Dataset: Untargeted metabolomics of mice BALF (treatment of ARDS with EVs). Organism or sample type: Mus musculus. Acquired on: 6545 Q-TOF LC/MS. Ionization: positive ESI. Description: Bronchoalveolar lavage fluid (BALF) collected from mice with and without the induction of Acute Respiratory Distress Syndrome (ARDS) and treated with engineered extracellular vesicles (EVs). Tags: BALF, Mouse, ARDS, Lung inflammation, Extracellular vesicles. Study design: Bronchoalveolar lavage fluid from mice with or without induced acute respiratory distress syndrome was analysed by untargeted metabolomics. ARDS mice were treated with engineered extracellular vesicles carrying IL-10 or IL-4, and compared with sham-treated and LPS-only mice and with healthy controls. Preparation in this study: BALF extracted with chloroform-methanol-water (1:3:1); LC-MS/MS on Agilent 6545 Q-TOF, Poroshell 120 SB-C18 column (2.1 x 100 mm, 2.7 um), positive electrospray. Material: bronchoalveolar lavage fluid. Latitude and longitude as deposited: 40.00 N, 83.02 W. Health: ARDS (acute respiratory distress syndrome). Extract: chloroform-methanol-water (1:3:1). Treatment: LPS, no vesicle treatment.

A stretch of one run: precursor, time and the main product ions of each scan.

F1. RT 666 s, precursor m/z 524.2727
strong (>30%): 524.2737
medium (5-30%): 107.0493 155.0753 351.7438 458.2254 473.1594
weak (<5%): 80.0566 89.0599 99.0788 121.0624 131.0722 145.0161 146.0937 189.0430 233.0687 271.1689 392.1712 458.2687 492.2568 502.7394 503.1728 508.7674

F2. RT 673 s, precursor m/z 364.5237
strong (>30%): 67.0155 133.0854 152.0590 262.1243 277.1008 321.1229
medium (5-30%): 71.0496 89.0602 177.0499 177.1144 189.0432 218.9586 221.1367 227.1250 233.0707 240.1050 271.1286 306.1450 315.9226 347.1846

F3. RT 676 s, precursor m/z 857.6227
strong (>30%): 712.0229 780.6065 811.0134 818.3608 828.6340 839.7680 852.5493 853.4307 853.7491 853.8247 853.9848 854.5471 854.8312 854.9434 855.1475 855.3805 855.4459 855.5651 855.6555 855.7792 855.9218 857.6280

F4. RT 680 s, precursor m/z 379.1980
strong (>30%): 379.2019
medium (5-30%): 89.0597 154.0560 233.0710 365.1932
weak (<5%): 67.0144 73.0678 80.0547 133.0825 166.0914 173.0621 227.0992 233.0527 240.1107 262.1292 277.0989 303.1008 320.8216 321.1090 322.1213 349.1801 364.8517

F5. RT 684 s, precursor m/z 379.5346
strong (>30%): 73.0247 89.0605 133.0570 152.0584 174.0753 196.0804 198.0824 240.1105 249.1183 321.1246 337.1771
medium (5-30%): 133.0848 189.0440 262.1216 266.1637 314.9033 344.2267 350.1757 364.8583 365.1522

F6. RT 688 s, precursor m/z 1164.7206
strong (>30%): 1164.7327
medium (5-30%): 773.6854 942.7325 979.0923 1085.6826 1161.7268 1162.4890 1162.6113
weak (<5%): 183.1038 252.1451 485.2950 773.7748 942.8245 989.9310 1085.8223 1132.1989 1160.2938 1161.5018 1161.8557 1162.0387 1162.7390 1162.9751

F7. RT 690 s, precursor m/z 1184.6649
strong (>30%): 1184.6686
medium (5-30%): 578.2653 712.1402 726.8879 859.2963 978.2363 1179.6903 1180.4202 1180.5417 1181.7977 1182.3325 1182.5443 1182.9192
weak (<5%): 713.6294 797.7586 1025.2318 1161.7078 1180.8164 1182.6794 1182.7501 1183.0557

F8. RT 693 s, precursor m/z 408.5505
strong (>30%): 67.0161 80.0559 89.0592 126.0662 182.0703 210.1075 240.1087 262.1292 277.0956 284.1353 306.1502 379.1976 393.8674
medium (5-30%): 84.9567 111.0399 131.0750 133.0845 189.0436 196.0862 308.1579 348.1427 359.1819

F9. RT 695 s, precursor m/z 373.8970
strong (>30%): 373.8981
medium (5-30%): 243.1509 265.1668
weak (<5%): 87.0422 90.0301 102.0690 117.0888 131.0697 133.0858 146.0907 177.1115 199.1219 216.7637 221.1386 280.1791 301.2095 371.8687

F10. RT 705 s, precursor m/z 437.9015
strong (>30%): 437.9019
medium (5-30%): 423.2294
weak (<5%): 52.9880 67.0155 73.0300 80.0533 89.0587 90.0616 131.0689 133.0860 144.0773 161.0637 175.0538 177.1096 262.1285 277.0914 284.1400 296.0353 350.1809 387.8693 393.8717 419.2048

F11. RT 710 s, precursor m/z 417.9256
strong (>30%): 417.9272
medium (5-30%): 199.1277 221.1397 243.1552
weak (<5%): 89.0607 102.0675 124.0796 133.0866 155.0978 177.1108 220.1302 222.1406 265.1629 266.1617 287.1751 287.6811 309.1923 331.2075 342.1901 397.2299 411.9213 415.2539

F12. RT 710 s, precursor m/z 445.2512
strong (>30%): 89.0610 131.0609 152.0608
medium (5-30%): 58.0415 73.0633 86.0208 102.0690 126.1620 130.0468 133.0858 174.0738 175.0857 177.1142 196.0872 284.1355 394.1986 426.2290
weak (<5%): 80.0540 131.1012 144.0777 277.0991 375.2040

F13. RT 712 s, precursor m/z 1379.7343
strong (>30%): 1379.7361
medium (5-30%): 1083.5101 1102.2924 1315.2750 1374.3915 1375.4856 1375.9078 1377.3824
weak (<5%): 676.0350 838.5357 1221.4738 1315.3707 1315.4391 1333.7213 1333.8256 1357.7078 1374.1785 1374.5442 1376.0975 1376.2548 1377.0956 1378.0978

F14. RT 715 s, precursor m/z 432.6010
strong (>30%): 133.0859 155.0995 177.1137 199.1300 221.1418 243.1490 265.1672 287.1787
medium (5-30%): 89.0577 124.0797 175.0963 190.1227 222.1457 239.1484 331.2060 332.2055 375.7352 397.2453 397.7475 415.2616

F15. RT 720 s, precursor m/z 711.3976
strong (>30%): 711.3968
weak (<5%): 79.0508 81.0306 89.0600 91.0746 210.1138 636.8486 678.5993 681.3952 681.9119 696.3246 703.4112

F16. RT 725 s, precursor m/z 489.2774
strong (>30%): 489.2767
weak (<5%): 89.0602 177.1110 178.1148 262.1322 276.1566 331.1983 347.7377 395.2069 425.2494 469.2739 475.2711 482.9203 483.9514

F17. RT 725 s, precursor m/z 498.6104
strong (>30%): 89.0608 111.0420 132.0581 133.0872
medium (5-30%): 59.0465 67.0160 73.0627 131.0694 144.0737 146.0699 155.0662 166.0826 175.0570 177.1124 221.1114 221.1385 263.1075 307.1328 353.1731 386.1871 438.7171 483.5885

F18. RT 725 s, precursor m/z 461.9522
strong (>30%): 461.9514
medium (5-30%): 177.1107 221.1401
weak (<5%): 73.0639 89.0604 117.0939 133.0872 155.1004 178.1106 199.1241 201.1124 243.1511 265.1662 287.1807 309.6892 331.2041 353.2229 375.2280 397.2460 441.2567 459.2821

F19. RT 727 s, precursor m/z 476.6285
strong (>30%): 89.0603 133.0864 177.1121 221.1395 243.1538 265.1655 287.1788
medium (5-30%): 80.0524 102.0664 155.0983 175.0981 199.1240 309.1924 309.6939 331.2048 353.2173 375.2291 397.2460 398.2575

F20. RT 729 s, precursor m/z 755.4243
strong (>30%): 755.4232
weak (<5%): 133.0828 189.0441 240.1184 522.3226 526.2926 573.3409 581.5159 592.0948 697.7523 702.0427 725.4249 725.7889 725.9199 745.3417 747.4305

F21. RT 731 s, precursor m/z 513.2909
strong (>30%): 89.0567 115.0758 133.0891 177.1143 199.1266 221.1426 232.1286 243.1201 309.1934
medium (5-30%): 67.0126

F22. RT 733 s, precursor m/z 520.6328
strong (>30%): 520.6331
weak (<5%): 73.0638 89.0603 133.0867 188.1066 222.1362 232.1272 276.1573 298.1726 491.5974

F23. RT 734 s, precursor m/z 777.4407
strong (>30%): 777.4371
weak (<5%): 71.0458 89.0603 131.0850 309.1907 417.2083 690.2692 747.4343 747.9293 748.7294 755.4232 760.3368 774.1414 775.5574

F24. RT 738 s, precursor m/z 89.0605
strong (>30%): 84.9596

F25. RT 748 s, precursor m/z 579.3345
strong (>30%): 579.3347
weak (<5%): 89.0603 133.0881 177.1134 210.1162 232.1331 235.7987 250.8033 254.1465 265.1440 298.1721 309.1708 309.1914 544.2010 549.9877 565.3302 572.3075

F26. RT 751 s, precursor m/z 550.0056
strong (>30%): 550.0047
weak (<5%): 80.0548 87.0471 89.0577 106.0800 133.0863 177.1130 178.1166 199.1275 221.1402 243.1505 265.1663 287.1753 309.1906 310.1912 331.2136 353.7158 397.2405 410.2561 441.2695 529.3204 535.6608

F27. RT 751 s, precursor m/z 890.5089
strong (>30%): 890.5093
weak (<5%): 889.7206 889.8303 890.0187

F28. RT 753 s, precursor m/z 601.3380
strong (>30%): 601.3397
weak (<5%): 111.0435 447.8257 471.2489 484.2871 585.2982 585.5411 594.0133 594.3353 594.6556 595.0078

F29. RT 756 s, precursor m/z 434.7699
strong (>30%): 434.7686
medium (5-30%): 133.0860 221.1384 243.1524 265.1676
weak (<5%): 73.0642 80.0521 87.0429 89.0585 113.0569 124.0798 155.0997 169.1102 177.1120 199.1270 279.8475 287.1747 309.1895 323.8665 324.1986 338.8784 382.9106

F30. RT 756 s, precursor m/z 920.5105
strong (>30%): 920.5099
weak (<5%): 232.1270 790.0346 836.5619 870.4868 879.1130 880.5054 888.4812 889.0042 890.5295 891.0446 893.5939 894.4675 910.5488 911.9944 915.5172 915.6414 915.8627 916.9658 917.4864
